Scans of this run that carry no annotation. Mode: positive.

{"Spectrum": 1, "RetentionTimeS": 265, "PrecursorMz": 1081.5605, "peaks": [[549.2618,503],[549.7629,305],[550.2645,97],[550.7644,30],[551.2607,15],[1023.4940,23],[1024.4956,17],[1024.5441,22],[1025.5306,32],[1026.5363,21],[1041.5614,21],[1042.5558,59],[1043.5568,35],[1053.4985,51],[1054.5026,29],[1059.5784,112],[1060.5814,70],[1061.5839,25],[1078.5520,21],[1079.0522,30],[1079.5465,24],[1081.5603,999]]}

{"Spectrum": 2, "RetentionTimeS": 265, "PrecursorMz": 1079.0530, "peaks": [[549.2611,999],[549.7634,521],[550.2631,164],[550.7661,52],[551.2631,35],[1007.5148,23],[1023.4865,29],[1023.5555,32],[1024.5468,53],[1025.5266,89],[1026.5316,52],[1041.5682,87],[1042.5509,246],[1043.5565,108],[1044.5564,36],[1053.5013,76],[1054.4972,49],[1059.5791,423],[1060.5809,259],[1061.5840,95],[1062.5889,31],[1079.0518,154]]}

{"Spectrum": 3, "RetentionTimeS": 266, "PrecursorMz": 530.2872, "peaks": [[70.0300,77],[87.0224,94],[136.0500,831],[137.0533,111],[199.0890,169],[212.2193,999],[213.2239,167],[227.0858,262],[233.0763,126],[237.2059,120],[250.1036,130],[261.0731,74],[278.0999,158],[296.1125,107],[307.0811,69],[314.1241,113],[368.2841,94],[379.1538,69],[397.1635,106],[414.1908,93],[415.1781,78],[432.2020,58]]}

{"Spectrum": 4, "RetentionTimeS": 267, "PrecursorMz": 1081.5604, "peaks": [[540.2559,17],[549.2609,536],[549.7625,310],[550.2636,128],[550.7655,40],[1023.4889,35],[1024.4994,20],[1024.5435,22],[1025.5272,41],[1026.5239,25],[1041.5659,26],[1042.5564,70],[1043.5581,41],[1053.4978,54],[1054.5018,29],[1059.5784,103],[1060.5811,68],[1061.5790,22],[1078.5469,21],[1079.0543,22],[1079.5469,21],[1081.5598,999]]}

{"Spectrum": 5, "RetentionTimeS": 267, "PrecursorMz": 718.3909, "peaks": [[70.0296,182],[86.0642,161],[102.0251,342],[115.0582,837],[136.0503,628],[198.1059,268],[226.1020,999],[226.1995,248],[231.0806,154],[247.0928,128],[297.1453,116],[328.2373,229],[342.2548,157],[356.2340,566],[370.2515,282],[540.7684,138],[541.2711,125],[549.2626,177],[579.2792,126],[709.3855,125],[709.8861,194],[718.3893,413]]}

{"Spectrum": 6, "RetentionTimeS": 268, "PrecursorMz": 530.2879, "peaks": [[70.0296,82],[87.0234,83],[107.0200,73],[136.0501,771],[137.0532,97],[199.0888,145],[212.2198,999],[213.2236,163],[227.0855,281],[233.0754,115],[237.2070,115],[250.1057,111],[278.1003,212],[279.0868,64],[296.1139,76],[314.1228,129],[375.1190,62],[379.1486,64],[397.1617,99],[409.2210,68],[415.1750,76],[432.2025,78]]}

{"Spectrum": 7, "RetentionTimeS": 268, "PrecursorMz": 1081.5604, "peaks": [[380.2146,8],[549.2614,273],[549.7612,174],[550.2635,66],[550.7622,14],[1023.5225,13],[1025.5237,28],[1026.5150,15],[1035.4865,8],[1037.5128,12],[1041.5696,15],[1042.5435,24],[1043.5519,24],[1053.5017,30],[1054.5032,16],[1059.5771,48],[1060.5721,28],[1061.5840,17],[1078.5430,12],[1079.5698,15],[1080.0531,8],[1081.5591,999]]}

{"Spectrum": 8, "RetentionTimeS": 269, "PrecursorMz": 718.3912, "peaks": [[84.0106,154],[86.0644,197],[102.0250,371],[115.0585,707],[136.0493,596],[141.0770,131],[198.1053,128],[203.0840,126],[226.1014,999],[226.1999,140],[231.0803,114],[240.2160,119],[247.0606,184],[302.1239,114],[342.2545,131],[356.2354,169],[370.2501,297],[433.1321,125],[540.7635,133],[549.2557,204],[549.7620,182],[718.3857,158]]}

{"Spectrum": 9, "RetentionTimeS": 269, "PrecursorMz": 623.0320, "peaks": [[289.9315,78],[290.9141,44],[291.9258,42],[331.9434,119],[333.9390,39],[351.9514,85],[353.9460,45],[393.9639,218],[413.9710,129],[415.9674,151],[455.9826,202],[457.9782,85],[475.9906,213],[477.9855,386],[540.0042,999],[541.0063,103],[558.0151,337],[559.0175,42],[623.0320,884]]}

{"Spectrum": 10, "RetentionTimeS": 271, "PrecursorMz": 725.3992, "peaks": [[70.0293,213],[86.0639,207],[102.0245,488],[115.0582,836],[136.0501,864],[198.1047,192],[226.1018,999],[227.1050,150],[231.0803,219],[240.2162,399],[249.1452,165],[302.1223,139],[342.2542,383],[370.2508,697],[371.2543,180],[389.1753,193],[540.7681,281],[541.2694,233],[716.3930,180],[716.8959,204],[717.3916,149],[725.3978,505]]}

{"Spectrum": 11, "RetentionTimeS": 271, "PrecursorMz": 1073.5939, "peaks": [[226.2364,47],[227.0863,72],[278.1011,43],[279.0844,31],[314.1241,49],[796.4866,61],[1011.5464,31],[1020.5453,46],[1021.5347,75],[1022.5345,39],[1028.5729,34],[1037.5736,126],[1038.5623,194],[1039.5441,388],[1040.5452,189],[1041.5476,70],[1045.5980,46],[1055.5828,255],[1056.5698,672],[1057.5710,357],[1058.5729,118],[1073.5936,999]]}

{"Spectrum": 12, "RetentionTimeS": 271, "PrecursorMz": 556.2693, "peaks": [[498.7558,10],[525.2505,41],[525.7536,25],[526.2554,10],[533.2656,13],[533.7656,16],[534.2563,82],[534.7572,64],[535.2601,19],[538.2583,23],[538.7554,15],[539.2609,11],[541.2637,37],[541.7664,22],[542.2702,59],[542.7717,39],[543.2733,19],[547.2651,141],[547.7639,102],[548.2648,45],[548.7635,14],[556.2688,999]]}

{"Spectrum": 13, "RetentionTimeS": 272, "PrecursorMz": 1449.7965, "peaks": [[556.2711,36],[556.7701,17],[949.4396,15],[966.4638,101],[967.4654,46],[968.4659,18],[1039.5365,16],[1056.5789,40],[1073.5903,36],[1074.5961,31],[1080.5350,33],[1081.5375,21],[1082.5586,19],[1095.5732,148],[1096.5751,112],[1097.5894,39],[1111.5409,66],[1112.5491,36],[1113.5414,17],[1431.8008,26],[1432.7723,21],[1449.7959,999]]}

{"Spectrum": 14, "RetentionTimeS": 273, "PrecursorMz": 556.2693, "peaks": [[226.2375,12],[519.2521,14],[520.2604,14],[525.2503,38],[525.7502,29],[526.2524,17],[533.2652,19],[533.7596,16],[534.2570,89],[534.7556,64],[535.2593,21],[538.2589,23],[538.7584,21],[541.2644,29],[541.7662,20],[542.2710,53],[542.7725,35],[547.2640,135],[547.7646,110],[548.2628,50],[548.7626,12],[556.2690,999]]}

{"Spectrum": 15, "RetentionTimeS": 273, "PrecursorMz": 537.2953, "peaks": [[70.0291,102],[87.0221,111],[107.0203,58],[136.0504,825],[137.0538,84],[199.0886,178],[226.2360,999],[227.0860,285],[227.2391,190],[233.0752,118],[250.1036,131],[261.0742,82],[278.1008,210],[296.1143,100],[314.1240,106],[379.1526,65],[382.3002,75],[392.1502,49],[397.1628,102],[414.1921,91],[415.1794,69],[432.2018,67]]}

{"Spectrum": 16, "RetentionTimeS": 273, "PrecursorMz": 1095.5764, "peaks": [[227.0842,12],[556.2700,479],[556.7709,277],[557.2719,109],[557.7733,29],[558.2684,13],[1037.5023,22],[1038.5549,18],[1039.5398,37],[1040.5481,18],[1055.5826,17],[1056.5708,57],[1057.5721,34],[1067.5198,50],[1068.5203,31],[1073.5929,103],[1074.5953,61],[1075.5980,22],[1092.5674,20],[1093.0677,22],[1093.5667,18],[1095.5759,999]]}

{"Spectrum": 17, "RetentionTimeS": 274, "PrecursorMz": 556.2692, "peaks": [[520.2527,12],[525.2517,42],[525.7532,34],[526.2563,16],[532.7548,13],[533.2650,15],[533.7565,14],[534.2567,84],[534.7571,59],[535.2586,24],[538.2557,22],[538.7587,23],[541.2630,27],[541.7665,22],[542.2717,53],[542.7741,44],[543.2741,14],[547.2641,150],[547.7641,109],[548.2638,61],[548.7689,14],[556.2689,999]]}

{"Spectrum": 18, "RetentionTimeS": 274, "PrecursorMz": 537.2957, "peaks": [[70.0296,99],[87.0224,115],[107.0204,80],[136.0498,777],[137.0526,97],[199.0888,186],[226.2361,999],[227.0858,192],[227.2392,170],[233.0758,151],[250.1035,112],[261.0712,74],[278.1004,156],[296.1127,155],[314.1234,160],[379.1546,69],[382.3012,85],[392.1518,70],[396.1839,69],[397.1643,102],[415.1738,109],[483.3494,73]]}

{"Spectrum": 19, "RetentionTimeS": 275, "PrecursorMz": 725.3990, "peaks": [[70.0297,150],[102.0243,355],[115.0584,849],[136.0495,796],[141.0778,125],[169.0754,124],[198.1045,206],[226.1020,999],[227.1043,161],[231.0805,167],[235.1261,129],[254.2329,212],[356.2708,245],[370.2519,297],[384.2661,395],[389.1763,162],[437.1870,148],[533.7643,126],[556.2673,139],[574.8330,130],[716.8915,179],[725.3953,433]]}

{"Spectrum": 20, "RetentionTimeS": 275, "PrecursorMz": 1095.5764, "peaks": [[314.1263,9],[541.7722,9],[556.2701,328],[556.7689,157],[557.2719,57],[557.7681,13],[558.2672,11],[744.8671,10],[1037.5055,16],[1039.5350,14],[1040.5361,15],[1055.5804,12],[1056.5695,35],[1057.5847,22],[1067.5186,31],[1068.5055,19],[1073.5922,51],[1074.5916,19],[1075.5923,9],[1093.5627,10],[1094.0674,11],[1095.5770,999]]}

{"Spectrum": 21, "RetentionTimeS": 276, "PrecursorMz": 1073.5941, "peaks": [[199.0884,61],[226.2366,60],[227.0879,118],[278.1012,67],[279.0847,59],[314.1242,72],[556.2660,87],[663.3523,104],[751.3784,54],[796.4857,82],[1020.5469,59],[1021.5355,92],[1037.5707,145],[1038.5665,237],[1039.5470,378],[1040.5465,242],[1041.5479,91],[1055.5846,273],[1056.5720,731],[1057.5691,369],[1058.5721,139],[1073.5933,999]]}

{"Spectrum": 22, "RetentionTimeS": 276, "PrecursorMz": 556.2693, "peaks": [[136.0480,20],[516.7405,17],[520.7568,18],[525.2509,49],[525.7507,39],[532.2593,26],[532.7542,19],[533.7565,39],[534.2561,66],[534.7595,51],[535.2640,22],[538.2588,30],[538.7536,44],[541.2616,51],[541.7699,20],[542.2669,50],[542.7725,52],[543.2798,19],[547.2637,131],[547.7612,172],[548.2612,47],[556.2682,999]]}

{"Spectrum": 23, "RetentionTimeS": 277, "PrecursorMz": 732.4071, "peaks": [[70.0295,136],[84.0104,116],[102.0245,399],[115.0586,614],[136.0501,573],[198.1036,184],[226.1026,999],[231.0831,149],[240.2151,214],[295.1538,136],[342.2552,201],[370.2518,330],[384.2651,154],[389.1745,123],[547.7781,145],[548.2762,140],[574.8311,125],[622.0366,105],[644.0108,491],[663.3545,170],[723.4011,129],[732.4090,253]]}

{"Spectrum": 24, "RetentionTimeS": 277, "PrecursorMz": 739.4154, "peaks": [[70.0299,144],[102.0246,330],[115.0584,519],[136.0502,388],[198.1046,209],[226.1022,999],[227.1049,159],[231.0816,195],[240.2174,269],[342.2552,274],[370.2513,503],[371.2548,123],[389.1752,169],[554.7863,329],[555.2875,264],[574.8322,118],[620.3088,105],[637.3369,103],[725.4181,125],[730.4069,109],[730.9105,163],[739.4155,390]]}

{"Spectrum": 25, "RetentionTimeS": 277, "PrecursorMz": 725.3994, "peaks": [[70.0298,268],[102.0246,392],[115.0585,829],[136.0502,591],[141.0778,119],[198.1040,245],[226.1024,999],[227.1045,114],[231.0808,175],[235.1272,130],[254.2335,335],[297.1446,115],[356.2735,252],[384.2675,527],[385.2697,181],[389.1736,180],[498.3499,117],[533.7610,153],[534.2652,112],[574.8313,130],[716.8950,179],[725.3978,414]]}

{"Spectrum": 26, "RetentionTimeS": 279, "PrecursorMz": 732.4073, "peaks": [[70.0297,158],[86.0633,154],[102.0247,369],[115.0583,786],[136.0499,761],[198.1048,214],[226.1018,999],[227.1047,126],[231.0810,175],[249.1456,157],[254.2333,324],[302.1227,130],[356.2709,342],[384.2668,584],[385.2705,173],[389.1742,181],[540.7689,283],[541.2696,219],[723.4008,152],[723.9001,237],[724.4011,132],[732.4067,503]]}

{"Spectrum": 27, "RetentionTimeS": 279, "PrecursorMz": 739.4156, "peaks": [[70.0299,158],[84.0115,108],[102.0249,375],[115.0582,641],[136.0504,316],[198.1046,216],[226.1019,999],[227.1040,149],[231.0803,221],[240.2169,216],[342.2550,254],[370.2507,450],[371.2536,108],[384.2686,103],[389.1753,202],[554.7861,319],[555.2865,249],[574.8336,121],[620.3116,112],[725.4167,112],[730.9069,130],[739.4128,365]]}

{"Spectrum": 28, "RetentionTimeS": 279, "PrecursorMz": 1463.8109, "peaks": [[751.3813,7],[966.4637,34],[967.4664,16],[968.4712,11],[1080.5421,6],[1463.8118,999]]}

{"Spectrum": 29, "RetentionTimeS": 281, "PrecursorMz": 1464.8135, "peaks": [[115.0585,7],[226.1018,8],[948.4562,6],[949.4374,14],[950.4351,7],[966.4633,94],[967.4656,51],[968.4670,16],[1080.5406,31],[1081.5471,18],[1082.5469,8],[1435.8148,9],[1445.8020,17],[1446.7980,21],[1447.7957,13],[1464.8137,999]]}

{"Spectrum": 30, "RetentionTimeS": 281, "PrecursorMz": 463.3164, "peaks": [[95.0546,404],[105.0398,514],[107.0565,451],[119.0580,550],[131.0594,511],[133.0754,656],[143.0604,430],[145.0766,999],[147.0926,446],[157.0776,503],[159.0936,647],[171.0948,752],[173.1112,352],[183.0964,679],[185.1120,816],[187.1281,369],[195.0972,396],[197.1133,639],[199.1286,363],[211.1299,353],[223.1307,355],[225.1465,352]]}

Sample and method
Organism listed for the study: Skin microbe isolates
MS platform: impact HD
Study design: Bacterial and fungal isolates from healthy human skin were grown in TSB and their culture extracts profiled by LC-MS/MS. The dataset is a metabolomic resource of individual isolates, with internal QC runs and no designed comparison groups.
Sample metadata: extract: SPE HLB, 100% MeOH elution; medium: TSB; material: culture extract of skin isolate; setting: human skin isolate
Data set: Human Skin Microbiome Isolates
MassIVE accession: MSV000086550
